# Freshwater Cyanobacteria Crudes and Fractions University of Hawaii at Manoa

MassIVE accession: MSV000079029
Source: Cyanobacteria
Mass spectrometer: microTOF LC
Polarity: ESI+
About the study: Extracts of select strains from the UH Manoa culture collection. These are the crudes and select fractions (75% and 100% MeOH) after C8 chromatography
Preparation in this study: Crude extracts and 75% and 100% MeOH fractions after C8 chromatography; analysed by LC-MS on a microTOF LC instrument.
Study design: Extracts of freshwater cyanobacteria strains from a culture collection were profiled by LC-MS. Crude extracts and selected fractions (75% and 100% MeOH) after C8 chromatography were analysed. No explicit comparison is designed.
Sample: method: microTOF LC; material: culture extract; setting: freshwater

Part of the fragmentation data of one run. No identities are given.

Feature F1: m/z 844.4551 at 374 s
peakList:
- [313.275, 6]
- [347.214, 5]
- [432.214, 7]
- [483.359, 4]
- [515.313, 100]
- [516.317, 40]
- [517.317, 8]
- [591.221, 7]
- [659.357, 13]
- [685.409, 4]

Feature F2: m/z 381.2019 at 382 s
peakList:
- [225.081, 59]
- [229.072, 36]
- [261.108, 65]
- [275.071, 36]
- [297.062, 49]
- [301.059, 36]
- [313.274, 58]
- [331.214, 78]
- [378.335, 100]
- [379.322, 36]

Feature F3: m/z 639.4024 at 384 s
peakList:
- [313.281, 2]
- [320.224, 1]
- [346.263, 1]
- [375.186, 1]
- [387.110, 1]
- [497.299, 3]
- [498.289, 1]
- [553.297, 2]
- [636.405, 1]
- [639.402, 100]

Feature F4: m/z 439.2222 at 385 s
peakList:
- [223.063, 58]
- [224.066, 37]
- [239.240, 43]
- [241.078, 100]
- [259.085, 61]
- [277.090, 58]
- [311.098, 65]
- [313.264, 54]
- [331.206, 65]
- [399.165, 99]

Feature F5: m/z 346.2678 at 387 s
peakList:
- [171.116, 9]
- [221.111, 10]
- [240.237, 9]
- [252.067, 13]
- [277.695, 11]
- [282.111, 14]
- [312.179, 13]
- [328.143, 11]
- [329.079, 11]
- [346.270, 100]

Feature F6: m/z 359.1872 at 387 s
peakList:
- [185.056, 36]
- [197.049, 45]
- [199.064, 44]
- [215.059, 100]
- [233.069, 71]
- [243.049, 65]
- [259.044, 52]
- [261.061, 77]
- [313.269, 82]
- [319.221, 36]

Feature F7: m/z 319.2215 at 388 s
peakList:
- [168.988, 7]
- [190.163, 10]
- [229.000, 9]
- [233.079, 9]
- [294.186, 7]
- [307.195, 14]
- [309.019, 10]
- [313.199, 8]
- [317.172, 8]
- [319.220, 100]

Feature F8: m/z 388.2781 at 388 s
peakList:
- [227.094, 2]
- [248.036, 2]
- [275.078, 2]
- [284.288, 2]
- [308.293, 4]
- [309.297, 3]
- [384.355, 2]
- [385.344, 15]
- [386.345, 4]
- [388.277, 100]

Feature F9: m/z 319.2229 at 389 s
peakList:
- [196.214, 4]
- [198.902, 4]
- [231.127, 4]
- [248.960, 4]
- [255.087, 4]
- [257.961, 4]
- [260.136, 7]
- [274.243, 5]
- [313.200, 4]
- [319.222, 100]

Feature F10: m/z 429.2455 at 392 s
peakList:
- [229.081, 41]
- [239.093, 62]
- [247.078, 42]
- [255.093, 39]
- [257.107, 45]
- [313.273, 58]
- [331.210, 58]
- [347.149, 48]
- [365.165, 39]
- [383.176, 100]

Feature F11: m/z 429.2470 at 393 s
peakList:
- [239.097, 78]
- [241.088, 53]
- [247.093, 31]
- [255.078, 40]
- [257.107, 66]
- [313.274, 100]
- [314.206, 47]
- [383.169, 87]
- [392.308, 42]
- [402.171, 31]

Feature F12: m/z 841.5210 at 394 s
peakList:
- [313.271, 4]
- [367.206, 7]
- [368.212, 4]
- [497.302, 12]
- [498.309, 3]
- [585.287, 6]
- [837.494, 3]
- [838.498, 5]
- [839.504, 22]
- [841.521, 100]

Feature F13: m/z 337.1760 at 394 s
peakList:
- [181.019, 42]
- [199.031, 95]
- [217.035, 100]
- [235.047, 48]
- [239.240, 19]
- [266.146, 15]
- [313.276, 38]
- [314.268, 25]
- [331.221, 22]
- [335.219, 60]

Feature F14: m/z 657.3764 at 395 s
peakList:
- [239.239, 2]
- [313.268, 3]
- [401.139, 7]
- [402.139, 1]
- [483.356, 3]
- [495.323, 1]
- [497.303, 15]
- [498.306, 4]
- [655.345, 15]
- [657.377, 100]

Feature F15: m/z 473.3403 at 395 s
peakList:
- [174.039, 10]
- [217.106, 12]
- [313.270, 100]
- [314.273, 26]
- [350.688, 9]
- [447.239, 10]
- [448.710, 10]
- [455.332, 36]
- [470.389, 27]
- [471.373, 46]

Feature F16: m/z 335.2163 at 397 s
peakList:
- [217.036, 50]
- [223.087, 15]
- [240.265, 34]
- [241.271, 10]
- [243.141, 12]
- [245.063, 10]
- [255.143, 15]
- [332.328, 100]
- [333.333, 57]
- [335.218, 79]

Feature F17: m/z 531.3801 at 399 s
peakList:
- [229.143, 8]
- [249.131, 7]
- [275.147, 13]
- [304.097, 8]
- [313.275, 32]
- [314.278, 14]
- [394.675, 9]
- [513.376, 9]
- [514.375, 14]
- [529.325, 100]

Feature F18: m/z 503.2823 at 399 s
peakList:
- [247.087, 15]
- [269.107, 21]
- [287.115, 24]
- [313.273, 22]
- [333.174, 27]
- [351.181, 52]
- [369.190, 100]
- [370.196, 36]
- [375.164, 30]
- [387.200, 70]

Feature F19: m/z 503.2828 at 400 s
peakList:
- [269.106, 34]
- [333.170, 19]
- [351.180, 33]
- [369.191, 100]
- [370.193, 28]
- [375.162, 16]
- [375.669, 17]
- [387.205, 78]
- [388.203, 16]
- [503.284, 20]

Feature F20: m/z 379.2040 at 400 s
peakList:
- [221.089, 19]
- [239.090, 36]
- [247.062, 17]
- [257.107, 36]
- [265.079, 36]
- [273.094, 13]
- [283.084, 100]
- [284.086, 26]
- [301.099, 61]
- [376.325, 14]

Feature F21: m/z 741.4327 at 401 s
peakList:
- [221.224, 4]
- [243.081, 4]
- [313.268, 8]
- [485.193, 7]
- [486.192, 4]
- [497.303, 17]
- [498.303, 6]
- [738.445, 4]
- [739.427, 8]
- [741.434, 100]

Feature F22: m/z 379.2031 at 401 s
peakList:
- [239.090, 50]
- [255.096, 46]
- [257.106, 67]
- [265.073, 48]
- [283.089, 82]
- [293.056, 25]
- [301.089, 100]
- [313.280, 29]
- [319.100, 42]
- [331.212, 31]

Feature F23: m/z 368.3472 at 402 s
peakList:
- [203.041, 16]
- [211.057, 25]
- [247.083, 20]
- [275.144, 17]
- [288.084, 14]
- [292.069, 16]
- [327.074, 25]
- [327.234, 24]
- [328.224, 14]
- [368.347, 100]

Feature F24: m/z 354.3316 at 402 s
peakList:
- [221.082, 20]
- [234.892, 24]
- [257.092, 22]
- [291.132, 18]
- [293.280, 100]
- [294.294, 31]
- [315.176, 26]
- [342.181, 21]
- [351.278, 26]
- [354.333, 48]

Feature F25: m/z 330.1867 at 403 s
peakList:
- [167.038, 22]
- [173.014, 14]
- [185.056, 15]
- [203.053, 14]
- [211.076, 15]
- [213.164, 19]
- [221.073, 19]
- [240.264, 100]
- [313.270, 56]
- [328.235, 17]

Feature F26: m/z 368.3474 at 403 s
peakList:
- [195.982, 17]
- [242.862, 16]
- [255.082, 19]
- [273.094, 25]
- [300.318, 16]
- [310.129, 13]
- [327.083, 19]
- [335.691, 17]
- [340.697, 14]
- [368.350, 100]

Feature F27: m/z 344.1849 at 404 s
peakList:
- [185.049, 9]
- [195.032, 22]
- [213.042, 72]
- [214.048, 8]
- [225.068, 8]
- [231.052, 100]
- [232.055, 9]
- [249.063, 25]
- [313.276, 22]
- [314.272, 11]

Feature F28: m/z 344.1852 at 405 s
peakList:
- [195.032, 24]
- [196.038, 6]
- [213.043, 75]
- [214.048, 6]
- [231.053, 100]
- [232.059, 8]
- [249.066, 23]
- [313.271, 25]
- [314.274, 9]
- [341.259, 6]

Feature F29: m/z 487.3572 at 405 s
peakList:
- [213.111, 12]
- [231.122, 26]
- [239.236, 12]
- [282.314, 6]
- [313.271, 100]
- [314.277, 33]
- [469.344, 37]
- [470.349, 11]
- [475.323, 6]
- [485.383, 11]

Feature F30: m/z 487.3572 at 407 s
peakList:
- [213.113, 26]
- [231.122, 32]
- [239.232, 12]
- [282.312, 11]
- [313.272, 100]
- [314.277, 27]
- [469.344, 55]
- [470.348, 16]
- [471.349, 13]
- [485.388, 21]

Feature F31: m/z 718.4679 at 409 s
peakList:
- [226.146, 75]
- [300.179, 34]
- [313.270, 100]
- [314.272, 26]
- [318.193, 16]
- [406.287, 32]
- [521.369, 18]
- [538.403, 76]
- [539.400, 27]
- [556.411, 24]

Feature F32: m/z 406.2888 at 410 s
peakList:
- [230.062, 5]
- [242.078, 6]
- [245.992, 4]
- [279.057, 5]
- [292.069, 4]
- [294.162, 11]
- [311.084, 5]
- [331.221, 5]
- [365.183, 5]
- [406.290, 100]

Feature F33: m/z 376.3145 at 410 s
peakList:
- [230.039, 17]
- [237.086, 28]
- [257.112, 22]
- [271.077, 16]
- [272.883, 15]
- [300.104, 18]
- [322.040, 19]
- [328.125, 15]
- [374.327, 15]
- [376.311, 100]

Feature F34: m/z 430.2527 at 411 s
peakList:
- [206.104, 30]
- [229.073, 43]
- [255.100, 32]
- [267.089, 39]
- [311.118, 30]
- [313.269, 60]
- [381.166, 32]
- [385.182, 83]
- [386.189, 100]
- [403.200, 63]

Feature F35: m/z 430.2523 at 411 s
peakList:
- [215.058, 65]
- [217.072, 38]
- [229.087, 31]
- [255.092, 35]
- [313.268, 77]
- [349.170, 37]
- [350.163, 43]
- [365.165, 33]
- [385.185, 100]
- [400.165, 35]

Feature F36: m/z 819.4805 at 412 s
peakList:
- [313.275, 20]
- [314.272, 8]
- [333.202, 7]
- [335.209, 6]
- [509.270, 21]
- [551.281, 8]
- [553.307, 8]
- [605.478, 5]
- [817.463, 7]
- [819.479, 100]

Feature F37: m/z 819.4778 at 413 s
peakList:
- [313.269, 13]
- [314.274, 7]
- [333.198, 6]
- [505.378, 4]
- [509.271, 21]
- [510.267, 4]
- [511.285, 3]
- [551.279, 8]
- [817.470, 7]
- [819.482, 100]

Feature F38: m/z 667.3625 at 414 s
peakList:
- [246.092, 6]
- [313.273, 12]
- [314.270, 6]
- [382.168, 6]
- [390.293, 6]
- [479.092, 7]
- [498.381, 8]
- [500.743, 6]
- [622.024, 8]
- [667.365, 100]

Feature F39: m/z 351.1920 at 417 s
peakList:
- [189.045, 6]
- [201.043, 6]
- [209.048, 36]
- [227.059, 74]
- [228.061, 7]
- [245.068, 100]
- [246.071, 8]
- [263.081, 45]
- [313.270, 27]
- [314.274, 7]

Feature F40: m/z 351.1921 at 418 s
peakList:
- [153.022, 6]
- [189.042, 7]
- [209.048, 36]
- [210.050, 6]
- [227.058, 71]
- [228.062, 6]
- [245.070, 100]
- [246.071, 10]
- [263.080, 49]
- [313.272, 13]

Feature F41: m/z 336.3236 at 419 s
peakList:
- [218.078, 17]
- [221.073, 18]
- [248.015, 18]
- [266.238, 16]
- [293.061, 24]
- [301.281, 100]
- [302.293, 24]
- [319.304, 51]
- [333.336, 43]
- [336.325, 30]

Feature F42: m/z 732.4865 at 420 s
peakList:
- [240.158, 100]
- [241.164, 12]
- [313.271, 56]
- [314.194, 29]
- [314.275, 12]
- [376.313, 24]
- [377.315, 9]
- [552.418, 57]
- [553.424, 23]
- [570.431, 25]

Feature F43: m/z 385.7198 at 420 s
peakList:
- [239.240, 9]
- [295.089, 9]
- [296.115, 57]
- [297.114, 9]
- [298.120, 7]
- [313.269, 10]
- [314.123, 100]
- [315.128, 12]
- [332.136, 97]
- [333.141, 12]

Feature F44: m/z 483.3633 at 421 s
peakList:
- [262.083, 25]
- [262.259, 25]
- [263.045, 62]
- [278.152, 40]
- [290.893, 29]
- [294.076, 31]
- [351.201, 26]
- [403.180, 39]
- [481.348, 100]
- [483.360, 69]

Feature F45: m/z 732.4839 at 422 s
peakList:
- [212.164, 9]
- [240.158, 100]
- [241.161, 12]
- [313.272, 49]
- [314.194, 26]
- [332.203, 16]
- [552.419, 64]
- [553.423, 27]
- [570.430, 26]
- [571.429, 8]

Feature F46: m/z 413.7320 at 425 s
peakList:
- [174.064, 15]
- [273.094, 17]
- [301.103, 21]
- [307.187, 20]
- [313.270, 23]
- [327.093, 19]
- [352.145, 38]
- [370.151, 100]
- [371.152, 18]
- [373.686, 30]

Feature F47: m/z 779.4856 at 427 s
peakList:
- [313.266, 11]
- [349.235, 4]
- [375.293, 5]
- [511.282, 18]
- [512.286, 4]
- [552.392, 4]
- [600.264, 5]
- [776.471, 4]
- [777.476, 7]
- [779.484, 100]

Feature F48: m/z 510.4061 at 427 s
peakList:
- [152.066, 7]
- [244.106, 7]
- [275.162, 8]
- [361.247, 7]
- [365.159, 7]
- [392.209, 7]
- [450.286, 7]
- [490.274, 11]
- [508.397, 13]
- [510.406, 100]

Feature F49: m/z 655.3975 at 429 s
peakList:
- [239.228, 5]
- [313.275, 9]
- [316.176, 4]
- [349.247, 4]
- [374.302, 6]
- [399.154, 4]
- [497.299, 16]
- [498.304, 8]
- [653.385, 11]
- [655.397, 100]

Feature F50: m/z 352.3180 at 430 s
peakList:
- [195.177, 5]
- [251.198, 7]
- [289.294, 5]
- [299.273, 9]
- [307.298, 11]
- [308.306, 4]
- [317.282, 19]
- [318.288, 7]
- [335.292, 100]
- [336.293, 17]

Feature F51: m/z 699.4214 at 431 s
peakList:
- [313.271, 4]
- [335.295, 4]
- [352.318, 7]
- [374.298, 22]
- [375.299, 6]
- [443.183, 5]
- [444.186, 2]
- [497.303, 17]
- [498.305, 3]
- [699.423, 100]

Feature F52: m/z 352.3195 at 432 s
peakList:
- [209.190, 8]
- [251.202, 6]
- [289.286, 12]
- [299.267, 9]
- [307.293, 25]
- [308.300, 8]
- [317.280, 31]
- [318.283, 8]
- [335.291, 100]
- [336.299, 19]

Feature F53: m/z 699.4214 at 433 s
peakList:
- [245.063, 4]
- [313.272, 10]
- [374.299, 28]
- [375.306, 8]
- [443.191, 6]
- [497.301, 19]
- [498.291, 6]
- [615.356, 3]
- [697.414, 32]
- [699.421, 100]

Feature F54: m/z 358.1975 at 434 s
peakList:
- [223.075, 50]
- [259.089, 74]
- [265.874, 30]
- [268.301, 100]
- [275.141, 26]
- [279.174, 27]
- [298.157, 30]
- [314.206, 26]
- [317.200, 23]
- [335.271, 26]

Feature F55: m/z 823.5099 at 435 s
peakList:
- [313.268, 8]
- [349.192, 10]
- [374.292, 11]
- [475.310, 7]
- [497.305, 18]
- [569.280, 7]
- [819.473, 7]
- [820.484, 8]
- [821.497, 33]
- [823.511, 100]

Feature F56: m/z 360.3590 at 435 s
peakList:
- [232.107, 8]
- [240.010, 9]
- [244.146, 9]
- [259.078, 19]
- [268.301, 54]
- [269.300, 22]
- [283.118, 9]
- [284.030, 9]
- [317.201, 14]
- [360.362, 100]

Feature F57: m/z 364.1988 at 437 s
peakList:
- [213.043, 18]
- [225.081, 15]
- [235.063, 23]
- [243.089, 17]
- [253.071, 100]
- [254.068, 16]
- [271.085, 75]
- [289.095, 71]
- [360.358, 20]
- [361.372, 17]

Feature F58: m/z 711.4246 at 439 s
peakList:
- [240.079, 6]
- [313.270, 8]
- [440.725, 6]
- [455.190, 12]
- [497.302, 41]
- [567.297, 6]
- [571.084, 6]
- [659.365, 6]
- [709.411, 18]
- [711.420, 100]

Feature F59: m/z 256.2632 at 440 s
peakList:
- [177.903, 11]
- [239.970, 7]
- [240.079, 9]
- [254.004, 6]
- [256.265, 100]

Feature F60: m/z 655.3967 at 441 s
peakList:
- [221.082, 2]
- [313.267, 3]
- [335.249, 3]
- [399.164, 6]
- [400.171, 3]
- [434.258, 2]
- [483.382, 2]
- [497.305, 13]
- [653.370, 5]
- [655.395, 100]

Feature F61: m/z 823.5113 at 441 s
peakList:
- [313.272, 13]
- [314.276, 5]
- [349.195, 9]
- [350.199, 4]
- [497.295, 12]
- [498.303, 4]
- [567.283, 5]
- [569.298, 4]
- [821.495, 8]
- [823.511, 100]

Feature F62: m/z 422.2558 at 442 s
peakList:
- [251.100, 44]
- [253.112, 15]
- [269.102, 42]
- [313.272, 21]
- [333.167, 24]
- [351.182, 57]
- [352.183, 17]
- [369.189, 45]
- [370.190, 15]
- [387.200, 100]

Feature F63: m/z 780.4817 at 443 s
peakList:
- [212.086, 5]
- [276.121, 5]
- [306.162, 13]
- [313.271, 18]
- [376.300, 7]
- [497.305, 10]
- [611.961, 5]
- [777.470, 13]
- [778.481, 6]
- [780.480, 100]

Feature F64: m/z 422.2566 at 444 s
peakList:
- [247.087, 21]
- [251.089, 41]
- [269.104, 38]
- [287.120, 32]
- [313.265, 26]
- [333.172, 49]
- [351.180, 65]
- [369.190, 100]
- [370.189, 23]
- [387.204, 90]

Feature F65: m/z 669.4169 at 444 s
peakList:
- [313.271, 88]
- [314.275, 27]
- [413.205, 19]
- [497.298, 29]
- [507.397, 56]
- [508.397, 24]
- [651.436, 11]
- [666.414, 97]
- [667.412, 53]
- [669.411, 100]

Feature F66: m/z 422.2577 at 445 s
peakList:
- [229.074, 21]
- [247.084, 27]
- [269.105, 62]
- [313.273, 26]
- [333.169, 31]
- [351.184, 64]
- [352.183, 21]
- [369.192, 100]
- [387.202, 96]
- [388.201, 23]

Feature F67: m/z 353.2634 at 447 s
peakList:
- [225.157, 22]
- [239.142, 24]
- [292.908, 20]
- [305.165, 27]
- [318.287, 21]
- [329.171, 21]
- [331.210, 100]
- [332.201, 27]
- [335.287, 21]
- [341.238, 22]

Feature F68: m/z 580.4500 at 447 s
peakList:
- [222.220, 40]
- [231.207, 24]
- [240.233, 29]
- [268.225, 24]
- [286.234, 34]
- [526.422, 25]
- [544.429, 100]
- [545.435, 36]
- [562.442, 73]
- [563.444, 34]

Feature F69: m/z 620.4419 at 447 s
peakList:
- [299.203, 7]
- [326.220, 9]
- [413.966, 6]
- [540.005, 8]
- [540.429, 6]
- [558.005, 8]
- [558.442, 8]
- [602.432, 46]
- [603.434, 20]
- [620.443, 100]

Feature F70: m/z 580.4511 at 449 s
peakList:
- [222.220, 41]
- [240.232, 28]
- [259.208, 15]
- [268.227, 29]
- [286.237, 38]
- [526.419, 30]
- [544.428, 100]
- [545.433, 33]
- [562.442, 60]
- [563.443, 26]

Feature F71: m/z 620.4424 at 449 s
peakList:
- [280.222, 8]
- [317.208, 18]
- [335.220, 6]
- [475.984, 8]
- [540.001, 23]
- [558.004, 8]
- [558.439, 9]
- [602.432, 66]
- [603.437, 32]
- [620.447, 100]

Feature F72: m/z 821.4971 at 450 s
peakList:
- [313.271, 13]
- [347.185, 11]
- [351.212, 5]
- [421.247, 4]
- [497.302, 19]
- [565.257, 6]
- [751.450, 13]
- [752.471, 5]
- [819.482, 5]
- [821.496, 100]

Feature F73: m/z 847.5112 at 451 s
peakList:
- [313.269, 21]
- [314.279, 7]
- [537.297, 25]
- [538.296, 16]
- [539.353, 7]
- [551.265, 10]
- [843.531, 26]
- [844.543, 21]
- [845.518, 12]
- [847.511, 100]

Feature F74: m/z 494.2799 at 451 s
peakList:
- [183.231, 80]
- [310.107, 87]
- [321.251, 78]
- [332.731, 89]
- [347.175, 82]
- [351.181, 96]
- [369.193, 100]
- [387.226, 84]
- [475.316, 87]
- [479.327, 80]

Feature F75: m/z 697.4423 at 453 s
peakList:
- [313.268, 3]
- [333.236, 3]
- [388.313, 2]
- [390.296, 2]
- [441.204, 9]
- [442.210, 3]
- [497.302, 14]
- [498.307, 4]
- [695.449, 6]
- [697.441, 100]

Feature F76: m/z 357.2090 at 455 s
peakList:
- [221.085, 66]
- [239.096, 100]
- [255.092, 51]
- [257.104, 98]
- [275.114, 31]
- [278.695, 32]
- [313.263, 34]
- [314.263, 41]
- [331.214, 28]
- [354.333, 36]

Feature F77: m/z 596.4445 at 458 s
peakList:
- [240.230, 31]
- [268.226, 23]
- [275.197, 17]
- [286.236, 22]
- [498.415, 15]
- [542.414, 39]
- [560.424, 100]
- [561.427, 40]
- [578.435, 50]
- [579.444, 20]

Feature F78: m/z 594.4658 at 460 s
peakList:
- [236.235, 41]
- [254.247, 56]
- [282.236, 49]
- [300.255, 50]
- [540.433, 44]
- [558.447, 100]
- [559.443, 40]
- [560.426, 28]
- [576.457, 77]
- [577.456, 47]

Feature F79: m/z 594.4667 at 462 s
peakList:
- [236.238, 24]
- [254.248, 34]
- [259.203, 28]
- [282.240, 48]
- [300.250, 56]
- [540.435, 45]
- [558.444, 100]
- [559.448, 39]
- [576.454, 67]
- [577.462, 38]

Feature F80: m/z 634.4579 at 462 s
peakList:
- [309.235, 6]
- [317.208, 17]
- [318.225, 6]
- [335.219, 9]
- [572.451, 6]
- [616.448, 49]
- [617.454, 26]
- [618.455, 6]
- [632.458, 7]
- [634.460, 100]

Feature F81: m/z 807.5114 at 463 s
peakList:
- [229.142, 6]
- [313.271, 25]
- [314.275, 10]
- [467.364, 5]
- [468.373, 5]
- [511.277, 8]
- [537.298, 7]
- [539.310, 6]
- [805.500, 13]
- [807.513, 100]

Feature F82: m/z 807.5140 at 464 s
peakList:
- [313.272, 25]
- [314.273, 8]
- [467.367, 6]
- [509.272, 5]
- [511.281, 8]
- [537.299, 6]
- [539.313, 9]
- [804.480, 5]
- [805.495, 18]
- [807.516, 100]

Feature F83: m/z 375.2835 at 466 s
peakList:
- [223.039, 9]
- [258.074, 10]
- [287.144, 11]
- [294.952, 10]
- [335.224, 15]
- [352.768, 11]
- [353.225, 29]
- [355.251, 11]
- [358.356, 10]
- [375.282, 100]

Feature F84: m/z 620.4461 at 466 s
peakList:
- [313.276, 10]
- [335.214, 15]
- [393.960, 10]
- [475.986, 13]
- [477.984, 14]
- [539.998, 44]
- [558.017, 12]
- [617.448, 10]
- [618.431, 13]
- [620.442, 100]

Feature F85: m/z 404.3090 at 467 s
peakList:
- [186.011, 6]
- [247.133, 8]
- [289.113, 7]
- [293.170, 7]
- [305.210, 6]
- [327.785, 7]
- [358.304, 100]
- [359.301, 36]
- [363.261, 8]
- [401.271, 8]

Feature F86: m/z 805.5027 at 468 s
peakList:
- [229.148, 11]
- [313.271, 89]
- [314.271, 12]
- [467.368, 31]
- [468.367, 9]
- [509.264, 11]
- [510.269, 8]
- [623.471, 13]
- [803.484, 11]
- [805.500, 100]

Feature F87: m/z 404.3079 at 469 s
peakList:
- [259.212, 13]
- [274.127, 12]
- [289.221, 12]
- [301.169, 13]
- [337.094, 10]
- [358.305, 100]
- [359.305, 41]
- [360.303, 10]
- [402.305, 12]
- [404.304, 21]

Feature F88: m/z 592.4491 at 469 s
peakList:
- [236.236, 25]
- [254.249, 37]
- [275.205, 14]
- [556.428, 34]
- [557.423, 16]
- [574.437, 100]
- [575.441, 27]
- [576.452, 21]
- [589.425, 17]
- [590.402, 14]

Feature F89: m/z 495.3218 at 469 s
peakList:
- [169.071, 5]
- [202.115, 6]
- [259.083, 6]
- [267.091, 6]
- [313.262, 15]
- [316.289, 6]
- [343.172, 6]
- [378.198, 6]
- [492.338, 13]
- [495.321, 100]

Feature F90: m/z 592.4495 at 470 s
peakList:
- [236.235, 12]
- [254.244, 12]
- [275.198, 42]
- [300.243, 18]
- [556.438, 22]
- [557.433, 16]
- [574.442, 100]
- [575.442, 50]
- [576.447, 13]
- [589.418, 11]

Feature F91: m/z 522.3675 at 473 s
peakList:
- [263.126, 7]
- [275.088, 8]
- [303.108, 6]
- [338.336, 6]
- [418.372, 7]
- [440.326, 7]
- [501.402, 7]
- [518.345, 13]
- [519.348, 14]
- [522.369, 100]

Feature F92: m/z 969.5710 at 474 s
peakList:
- [313.268, 13]
- [333.196, 12]
- [659.358, 36]
- [660.356, 11]
- [715.345, 13]
- [807.514, 11]
- [809.536, 9]
- [966.587, 14]
- [967.586, 22]
- [969.570, 100]

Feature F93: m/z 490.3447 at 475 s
peakList:
- [189.040, 16]
- [193.102, 17]
- [309.109, 17]
- [313.275, 57]
- [316.130, 19]
- [365.208, 26]
- [469.346, 24]
- [487.336, 23]
- [488.339, 21]
- [490.345, 100]

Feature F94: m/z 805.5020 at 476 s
peakList:
- [275.196, 5]
- [313.273, 26]
- [314.272, 7]
- [467.367, 5]
- [497.295, 6]
- [509.265, 16]
- [537.301, 13]
- [538.303, 6]
- [803.483, 10]
- [805.501, 100]

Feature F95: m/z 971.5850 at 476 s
peakList:
- [313.276, 11]
- [497.298, 5]
- [509.328, 7]
- [659.356, 25]
- [660.364, 7]
- [715.338, 6]
- [967.552, 9]
- [968.561, 6]
- [969.579, 16]
- [971.583, 100]

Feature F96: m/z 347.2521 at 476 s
peakList:
- [222.164, 71]
- [231.040, 31]
- [244.036, 31]
- [259.150, 33]
- [279.067, 33]
- [283.322, 55]
- [305.310, 57]
- [313.213, 63]
- [345.041, 49]
- [347.257, 100]

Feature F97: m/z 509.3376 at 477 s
peakList:
- [308.123, 2]
- [313.275, 7]
- [335.259, 3]
- [342.688, 2]
- [365.695, 2]
- [474.579, 2]
- [505.321, 3]
- [506.348, 13]
- [507.333, 11]
- [509.338, 100]

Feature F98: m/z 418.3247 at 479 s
peakList:
- [247.093, 22]
- [259.078, 23]
- [265.178, 23]
- [279.174, 20]
- [313.199, 22]
- [331.210, 41]
- [358.306, 100]
- [359.311, 22]
- [378.297, 21]
- [415.355, 38]

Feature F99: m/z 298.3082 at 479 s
peakList:
- [181.054, 15]
- [237.223, 11]
- [239.223, 18]
- [257.243, 100]
- [259.253, 10]
- [266.102, 13]
- [275.251, 18]
- [276.263, 11]
- [279.259, 11]
- [298.308, 78]

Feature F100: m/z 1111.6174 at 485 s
peakList:
- [313.269, 4]
- [380.134, 4]
- [438.706, 3]
- [461.328, 3]
- [523.348, 3]
- [647.324, 3]
- [690.128, 3]
- [895.324, 3]
- [1108.656, 3]
- [1111.615, 100]
